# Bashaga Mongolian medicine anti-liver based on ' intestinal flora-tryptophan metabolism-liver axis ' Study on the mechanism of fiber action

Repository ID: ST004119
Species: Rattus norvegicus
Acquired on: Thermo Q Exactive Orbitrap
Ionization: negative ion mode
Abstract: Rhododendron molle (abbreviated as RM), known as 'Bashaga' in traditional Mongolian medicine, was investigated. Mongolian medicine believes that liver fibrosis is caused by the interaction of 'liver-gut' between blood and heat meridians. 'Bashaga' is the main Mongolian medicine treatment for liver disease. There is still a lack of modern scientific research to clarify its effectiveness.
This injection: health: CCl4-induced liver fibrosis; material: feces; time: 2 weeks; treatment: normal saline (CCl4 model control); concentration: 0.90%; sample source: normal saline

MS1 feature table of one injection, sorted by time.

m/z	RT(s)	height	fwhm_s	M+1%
255.2320	433	2.5e5	9	-
135.8936	433	2.3e5	13	-
197.8890	433	2.0e5	161	-
620.1904	433	1.8e5	9	-
347.2255	433	1.8e5	35	-
595.1846	433	1.5e5	9	-
588.2530	433	1.4e5	7	-
569.1932	433	1.4e5	9	-
698.1325	433	1.3e5	9	-
510.2366	433	1.3e5	9	-
550.2089	433	1.1e5	7	-
542.1733	433	9.9e4	9	-
622.2328	433	7.3e4	9	-
180.8301	433	7.0e4	17	-
481.3531	433	6.4e4	9	-
605.2427	433	5.4e4	9	-
226.8009	433	4.7e4	11	-
539.3041	433	2.9e4	20	-
150.8883	433	2.4e4	15	-
130.0398	433	1.5e4	17	-
573.3792	435	3.1e5	9	-
659.5095	435	1.3e5	9	-
475.3061	435	5.3e4	15	-
499.3096	435	4.2e4	11	-
431.3163	435	3.8e4	37	-
519.1348	435	3.5e4	15	-
171.0655	435	1.8e4	20	-
106.0397	437	1.4e5	17	-
180.8988	437	1.4e5	180	-
171.0191	437	1.0e5	379	-
349.8670	437	9.6e4	131	-
136.9086	437	9.5e4	126	-
279.2330	437	8.5e4	9	-
190.0138	437	5.7e4	277	-
565.3369	437	5.6e4	7	-
400.0687	437	4.7e4	7	-
495.2780	437	4.4e4	22	-
178.9227	437	2.8e4	19	-
371.1527	439	1.0e5	9	-
251.8457	439	5.9e4	44	-
